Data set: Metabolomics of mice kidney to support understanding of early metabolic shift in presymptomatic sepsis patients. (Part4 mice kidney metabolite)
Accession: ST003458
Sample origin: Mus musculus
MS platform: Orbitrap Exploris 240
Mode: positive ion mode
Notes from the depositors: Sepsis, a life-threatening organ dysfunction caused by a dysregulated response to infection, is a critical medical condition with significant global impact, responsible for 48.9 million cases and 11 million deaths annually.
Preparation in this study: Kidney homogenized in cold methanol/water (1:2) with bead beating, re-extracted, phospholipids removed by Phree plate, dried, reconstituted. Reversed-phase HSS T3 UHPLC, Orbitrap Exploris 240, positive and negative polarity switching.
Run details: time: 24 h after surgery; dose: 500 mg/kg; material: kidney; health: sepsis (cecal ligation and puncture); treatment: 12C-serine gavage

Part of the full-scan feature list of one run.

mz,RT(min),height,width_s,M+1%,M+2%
217.155,6.33,1.2e7,3,10,-
267.134,6.33,3.1e6,3,17,-
483.316,6.33,2.9e6,3,-,-
368.229,6.33,2.9e6,3,19,-
601.854,6.33,2.9e6,3,67,-
237.123,6.34,1.3e7,3,12,-
456.743,6.36,1.0e7,3,47,-
344.228,6.36,6.9e6,3,15,-
114.091,6.36,4.1e6,3,-,-
265.155,6.37,6.7e6,3,15,-
691.353,6.37,4.3e6,3,32,7
416.213,6.38,2.4e6,3,19,-
634.315,6.39,4.1e6,3,100,-
180.102,6.41,1.2e7,3,11,-
120.081,6.41,4.2e6,3,-,-
263.142,6.42,4.6e6,3,-,-
402.233,6.43,6.2e6,3,19,-
302.207,6.43,3.8e6,5,14,-
672.010,6.44,4.2e6,3,106,-
632.011,6.44,2.7e6,3,91,-
520.254,6.44,2.5e6,3,30,-
780.947,6.44,2.3e6,3,80,-
512.300,6.45,1.3e7,3,91,-
767.947,6.45,8.7e6,3,85,-
295.165,6.45,5.2e6,3,16,-
234.133,6.46,9.9e7,3,12,1
256.116,6.46,2.1e7,3,11,-
104.071,6.46,9.0e6,3,-,-
489.242,6.46,4.0e6,3,-,-
733.903,6.46,3.1e6,3,66,-
245.186,6.48,1.7e7,3,12,-
504.260,6.48,8.7e6,3,29,6
388.254,6.48,8.1e6,3,19,-
276.134,6.48,4.9e6,3,-,-
658.360,6.48,3.2e6,3,68,-
450.761,6.48,2.5e6,3,47,-
573.817,6.48,2.3e6,3,53,-
559.672,6.49,5.3e6,3,86,-
472.324,6.50,9.6e6,3,22,-
263.142,6.50,9.4e6,3,11,4
458.309,6.50,8.5e6,3,21,-
478.319,6.50,6.3e6,3,53,-
227.175,6.50,2.5e6,3,-,-
295.165,6.52,3.8e6,3,17,-
265.155,6.53,3.1e7,3,15,-
243.170,6.53,4.0e6,3,14,-
446.260,6.53,3.7e6,3,19,-
287.137,6.53,3.2e6,3,14,-
787.955,6.53,2.4e6,3,91,-
274.176,6.55,3.2e6,3,-,-
127.112,6.55,2.7e6,3,-,-
636.826,6.55,2.4e6,3,57,-
343.136,6.55,2.4e6,3,-,-
485.327,6.56,5.1e6,3,56,-
522.290,6.56,4.3e6,3,86,-
417.169,6.56,3.3e6,3,20,-
231.170,6.57,1.6e7,3,11,-
304.166,6.57,5.6e6,3,16,-
432.281,6.57,4.6e6,3,17,-
251.139,6.58,4.1e6,3,-,-
243.170,6.58,3.4e6,3,-,-
656.350,6.58,2.5e6,3,62,-
329.150,6.58,2.5e6,3,-,-
489.365,6.59,4.2e6,3,-,-
267.168,6.59,4.1e6,3,12,-
371.235,6.59,2.5e6,3,38,-
245.186,6.60,4.6e7,3,13,1
86.096,6.60,3.1e6,3,-,-
373.281,6.61,4.4e6,3,18,-
274.176,6.61,3.9e6,3,13,-
716.895,6.61,2.6e6,3,74,-
336.192,6.61,2.3e6,3,18,-
401.288,6.63,7.9e6,3,20,-
233.150,6.63,5.0e6,3,-,-
518.801,6.63,3.4e6,3,67,-
194.081,6.64,3.3e7,3,11,-
76.039,6.64,1.6e7,3,-,-
216.063,6.64,8.6e6,3,10,-
671.446,6.64,4.6e6,3,34,-
853.774,6.64,2.4e6,3,-,-
91.054,6.64,2.3e6,3,-,-
675.387,6.65,4.9e6,3,106,-
377.146,6.65,3.1e6,3,17,-
657.675,6.65,2.3e6,3,106,-
516.340,6.66,4.1e6,3,25,-
476.307,6.66,3.2e6,3,22,-
226.144,6.66,2.6e6,3,-,-
328.223,6.66,2.4e6,3,16,-
238.099,6.67,2.0e7,3,14,32
604.985,6.67,6.9e6,3,106,-
316.223,6.67,5.5e6,3,17,-
483.762,6.67,5.2e6,3,54,-
741.384,6.68,2.7e6,3,109,-
245.186,6.69,5.5e7,3,13,1
217.155,6.69,1.1e7,3,11,-
172.097,6.69,1.1e7,3,9,-
430.244,6.69,7.6e6,3,27,-
489.365,6.69,5.4e6,3,30,-
267.168,6.69,5.4e6,3,10,-
219.113,6.69,3.0e6,3,-,-
86.096,6.69,2.9e6,3,-,-
202.086,6.69,2.6e6,3,-,-
267.134,6.69,2.4e6,3,-,-
221.111,6.70,1.8e7,3,12,5
582.810,6.70,1.3e7,3,-,-
582.559,6.70,9.3e6,3,86,-
776.410,6.70,8.3e6,3,140,-
297.127,6.70,4.3e6,3,-,-
583.311,6.70,4.0e6,3,-,-
224.084,6.70,3.4e6,3,-,-
247.165,6.72,4.5e6,3,11,-
257.150,6.72,2.7e6,3,-,-
318.181,6.74,4.7e6,3,-,-
407.266,6.74,2.5e6,3,24,-
263.142,6.75,5.9e6,3,-,-
251.139,6.76,6.8e6,3,15,-
279.170,6.77,2.2e7,3,16,1
566.352,6.77,2.7e6,3,70,-
357.152,6.77,2.4e6,3,-,-
301.152,6.77,2.3e6,3,-,-
677.379,6.78,8.1e6,3,67,-
359.164,6.78,4.5e6,3,17,-
362.208,6.78,4.4e6,3,18,-
281.150,6.78,2.8e6,3,-,-
401.276,6.80,5.1e6,3,20,-
542.786,6.80,2.4e6,3,66,-
330.239,6.81,8.1e6,3,17,-
277.158,6.81,6.0e6,3,11,-
352.221,6.81,3.8e6,3,16,-
318.181,6.82,6.0e6,3,19,-
559.984,6.82,4.4e6,3,93,-
696.596,6.83,3.2e6,3,-,-
696.997,6.83,2.3e6,3,-,-
279.170,6.84,2.9e7,5,15,1
604.010,6.84,5.4e6,3,107,-
714.902,6.84,3.7e6,3,83,-
301.152,6.84,3.6e6,4,16,-
170.118,6.84,3.2e6,3,11,-
696.797,6.84,2.9e6,3,-,-
648.365,6.84,2.7e6,3,76,-
472.313,6.87,5.1e6,3,22,-
350.208,6.87,2.5e6,5,19,-
241.105,6.88,2.5e6,3,-,-
165.091,6.88,2.3e6,3,-,-
216.123,6.89,7.2e6,3,10,-
159.065,6.90,4.8e6,3,-,-
236.113,6.90,3.4e6,3,-,-
309.181,6.91,3.5e6,4,17,-
530.355,6.91,2.7e6,3,-,-
245.186,6.92,5.0e7,3,12,1
217.107,6.92,5.2e6,3,-,-
267.168,6.92,4.3e6,3,11,-
313.155,6.92,4.2e6,3,19,-
489.365,6.92,3.3e6,3,25,-
146.118,6.92,3.2e6,3,-,-
502.786,6.93,7.8e6,3,57,-
318.181,6.93,5.2e6,3,16,-
733.085,6.94,5.4e6,3,126,-
662.857,6.96,3.0e6,3,74,-
435.240,6.98,8.4e6,3,45,-
279.170,6.98,7.9e6,5,16,-
415.292,6.98,7.1e6,3,20,-
536.338,6.98,6.4e6,3,57,-
618.888,7.00,7.2e6,3,69,-
344.255,7.00,5.3e6,3,18,-
763.326,7.00,2.3e6,3,-,-
318.181,7.01,2.6e6,3,19,-
783.685,7.02,2.7e6,3,59,-
230.139,7.03,3.4e6,3,-,-
529.330,7.04,9.5e6,3,58,-
277.158,7.04,8.9e6,3,12,-
721.233,7.08,2.7e6,3,-,-
540.304,7.09,1.8e7,3,62,-
846.167,7.09,2.5e6,3,-,-
845.866,7.09,2.5e6,3,55,-
708.933,7.10,4.8e6,3,78,-
827.434,7.10,4.7e6,3,86,-
845.967,7.10,3.3e6,3,-,-
846.066,7.10,2.7e6,3,-,-
769.243,7.10,2.5e6,3,-,-
259.202,7.12,4.7e7,5,14,1
517.396,7.12,3.6e6,3,30,-
281.184,7.13,6.4e6,5,14,-
745.745,7.13,4.9e6,3,-,-
745.577,7.13,4.0e6,3,106,-
894.892,7.13,3.0e6,3,-,-
593.329,7.13,2.9e6,3,-,-
894.692,7.13,2.6e6,3,-,-
746.079,7.13,2.5e6,3,-,-
821.709,7.13,2.3e6,3,-,-
352.160,7.14,2.3e7,3,16,3
275.113,7.14,1.1e7,3,13,-
357.116,7.14,3.1e6,3,14,-
807.203,7.14,2.3e6,3,55,-
209.201,7.18,5.7e6,3,14,-
218.139,7.18,4.0e6,3,-,-
240.121,7.18,2.4e6,3,-,-
840.227,7.20,3.6e6,3,66,-
840.478,7.20,3.6e6,3,-,-
672.383,7.20,3.0e6,3,-,-
672.584,7.20,2.7e6,4,-,-
857.987,7.21,2.9e6,3,58,-
588.831,7.21,2.9e6,3,59,-
251.185,7.21,2.8e6,5,13,-
858.237,7.21,2.5e6,3,-,-
686.591,7.21,2.4e6,3,-,-
686.792,7.21,2.3e6,3,-,-
293.186,7.22,1.9e7,3,17,-
218.211,7.22,4.3e6,3,13,-
897.994,7.22,3.7e6,3,102,-
749.426,7.22,3.6e6,3,120,-
315.168,7.22,3.3e6,3,-,-
756.630,7.22,3.0e6,3,-,-
756.429,7.22,2.7e6,3,21,-
756.830,7.22,2.6e6,3,-,-
183.078,7.24,3.2e6,3,-,-
332.197,7.24,2.6e6,3,-,-
613.429,7.26,6.3e6,3,33,-
603.670,7.26,2.5e6,3,88,-
161.096,7.27,2.5e6,3,-,-
211.094,7.29,4.1e6,3,-,-
367.238,7.30,2.3e6,3,-,-
163.133,7.32,1.4e7,3,8,-
107.070,7.32,6.3e6,3,-,-
89.060,7.32,4.2e6,3,-,-
358.270,7.33,2.8e6,3,18,-
171.149,7.38,2.4e7,3,9,-
200.165,7.39,5.8e6,3,-,-
322.210,7.39,3.6e6,3,-,-
300.228,7.39,3.1e6,3,-,-
254.173,7.39,2.4e6,3,-,-
255.207,7.39,2.3e6,3,-,-
243.088,7.40,3.5e6,3,-,-
627.445,7.41,1.1e7,3,34,-
651.954,7.45,6.7e6,3,-,-
814.690,7.45,6.0e6,3,58,-
652.154,7.45,6.0e6,3,-,-
814.941,7.45,5.9e6,3,-,-
652.355,7.45,3.6e6,3,-,-
651.754,7.45,3.2e6,3,23,-
728.405,7.45,3.0e6,3,-,-
814.440,7.45,2.7e6,3,64,-
728.606,7.45,2.6e6,3,-,-
728.807,7.45,2.5e6,3,-,-
551.028,7.49,2.3e6,3,-,-
771.036,7.50,5.0e7,3,-,-
770.836,7.50,4.5e7,3,10,-
771.237,7.50,3.7e7,3,-,-
642.698,7.50,3.5e7,3,-,-
642.531,7.50,3.3e7,3,80,-
771.437,7.50,2.2e7,3,-,-
770.636,7.50,2.0e7,3,53,-
643.032,7.50,1.6e7,3,-,-
642.364,7.50,1.4e7,3,27,-
963.544,7.50,4.9e6,3,-,-
963.294,7.50,4.3e6,3,101,-
775.231,7.50,3.1e6,3,-,-
775.634,7.50,3.0e6,3,-,-
775.433,7.50,3.0e6,3,-,-
964.043,7.50,2.5e6,3,-,-
963.043,7.50,2.3e6,3,-,-
703.635,7.51,1.3e7,3,52,-
703.384,7.51,8.0e6,3,130,-
937.509,7.51,2.3e6,3,160,-
187.126,7.54,1.0e7,3,-,-
214.090,7.56,5.7e6,3,-,-
364.197,7.59,7.7e6,3,-,-
369.152,7.59,4.1e6,3,-,-
214.180,7.59,2.3e6,3,-,-
798.957,7.61,2.7e6,3,-,-
798.867,7.61,2.5e6,3,-,-
683.546,7.65,1.5e7,3,-,-
820.053,7.65,1.4e7,3,-,-
683.379,7.65,1.2e7,3,102,-
819.853,7.65,1.1e7,3,15,-
820.254,7.65,9.9e6,3,-,-
820.454,7.65,7.5e6,3,-,-
683.880,7.65,7.0e6,3,-,-
246.243,7.65,5.7e6,3,-,-
683.212,7.65,5.5e6,3,39,-
819.653,7.65,4.4e6,3,-,-
820.654,7.65,3.8e6,3,-,-
87.044,7.65,2.4e6,3,-,-
226.180,7.72,1.3e7,3,14,-
244.191,7.72,5.4e6,3,-,-
266.173,7.72,4.4e6,3,-,-
228.196,7.75,7.3e7,3,14,1
282.204,7.75,2.7e7,3,16,-
250.178,7.75,1.8e7,4,14,-
211.169,7.75,6.4e6,3,12,-
193.159,7.75,5.4e6,3,15,-
175.148,7.75,3.7e6,3,11,-
891.657,7.75,3.1e6,3,-,-
891.558,7.75,3.1e6,3,-,-
229.180,7.75,2.6e6,4,-,-
891.457,7.75,2.6e6,4,-,-
810.508,7.75,2.3e6,4,-,-
163.112,7.76,2.4e7,3,13,-
135.080,7.76,3.7e6,3,-,-
810.416,7.76,2.9e6,3,-,-
810.690,7.76,2.5e6,4,-,-
107.049,7.76,2.4e6,3,-,-
223.064,7.83,2.6e7,3,-,-
263.056,7.83,5.9e6,3,-,-
224.062,7.83,3.3e6,3,-,-
225.061,7.83,2.8e6,3,-,-
87.080,7.84,2.6e7,11,-,-
158.154,7.86,4.9e6,3,-,-
87.080,7.88,2.8e7,3,-,-
327.008,7.88,1.6e7,3,9,96
251.000,7.88,5.2e6,3,-,-
331.002,7.88,4.7e6,4,10,10
252.997,7.88,3.3e6,3,-,-
73.065,7.90,8.8e6,68,-,-
393.286,7.91,9.8e6,3,21,-
376.260,7.91,3.3e6,3,-,-
239.162,7.97,6.3e6,3,14,-
83.085,7.97,5.3e6,3,-,-
199.169,7.97,4.6e6,3,15,-
72.081,7.98,5.6e6,240,-,-
87.080,8.02,3.0e7,7,-,-
338.342,8.02,9.7e6,20,24,3
274.274,8.03,3.2e7,3,17,-
101.096,8.06,5.7e6,7,-,-
360.324,8.06,3.3e6,20,25,-
87.080,8.07,3.1e7,16,6,-
415.212,8.07,1.9e7,3,27,5
432.238,8.07,1.1e7,3,28,-
287.269,8.13,8.1e6,3,17,-
288.290,8.14,3.5e6,3,18,-
231.159,8.14,2.9e6,3,13,-
101.096,8.16,6.2e6,6,-,-
191.143,8.16,5.9e6,3,15,-
256.227,8.16,2.7e6,4,16,-
172.170,8.17,2.4e6,3,-,-
279.102,8.21,1.3e7,3,20,2
101.096,8.21,6.1e6,5,-,-
251.070,8.21,3.1e6,3,18,-
325.144,8.26,5.2e6,3,22,-
101.096,8.27,6.1e6,5,-,-
223.064,8.28,7.4e6,3,-,-
297.083,8.28,3.3e6,3,-,-
87.080,8.29,2.8e7,4,-,-
601.375,8.33,2.5e6,3,74,-
623.388,8.33,2.3e6,3,62,-
557.349,8.34,3.8e6,3,54,-
535.335,8.34,3.8e6,3,63,-
579.362,8.34,3.3e6,3,66,-
101.096,8.36,5.8e6,9,-,-
513.322,8.36,3.8e6,4,56,-
491.309,8.36,3.5e6,3,53,-
327.078,8.36,2.4e6,3,22,-
469.296,8.37,2.9e6,3,55,-
345.275,8.41,2.8e6,3,19,-
87.080,8.43,2.4e7,3,-,-
198.185,8.45,3.0e6,3,12,-
324.275,8.48,3.1e6,3,16,-
343.296,8.50,3.5e6,4,18,-
87.080,8.52,2.5e7,4,-,-
101.096,8.52,5.0e6,9,-,-
299.162,8.52,4.0e6,3,19,-
161.096,8.52,3.3e6,3,12,-
277.180,8.52,2.7e6,3,18,-
87.080,8.60,2.3e7,3,-,-
302.305,8.63,3.8e6,3,18,-
245.175,8.66,6.4e6,3,13,-
115.039,8.66,4.6e6,3,5,-
171.102,8.66,3.1e6,3,9,-
249.185,8.76,3.3e6,3,19,-
87.080,8.80,3.0e7,11,-,-
842.659,8.81,1.7e8,3,55,16
825.633,8.81,4.6e7,3,53,18
847.615,8.81,2.8e7,3,54,17
359.288,8.81,1.2e7,3,27,4
93.630,8.81,7.7e6,3,-,-
358.282,8.81,7.4e6,3,-,-
93.741,8.81,4.2e6,3,-,-
429.340,8.81,3.5e6,3,-,-
841.653,8.81,3.1e6,3,-,-
430.346,8.82,3.5e8,3,27,4
377.299,8.82,3.9e7,3,29,4
435.302,8.82,1.3e7,5,27,4
395.309,8.82,8.6e6,3,27,5
101.096,8.82,5.8e6,7,-,-
202.078,8.82,5.0e6,4,9,-
371.241,8.85,1.4e7,3,19,2
331.248,8.85,1.0e7,3,21,-
313.143,8.86,7.2e6,3,19,-
205.086,8.86,4.6e6,5,13,-
91.054,8.86,3.2e6,3,9,-
149.023,8.87,7.6e6,5,8,-
279.159,8.88,7.0e6,4,18,-
244.227,8.88,5.7e6,4,14,-
87.080,8.93,2.6e7,5,-,-
259.190,8.93,4.9e6,3,14,-
200.201,8.94,1.1e7,3,13,-
389.112,8.94,3.9e6,3,29,18
297.082,8.94,3.3e6,3,-,-
279.159,8.97,1.3e7,3,17,2
205.086,8.97,1.3e7,3,13,-
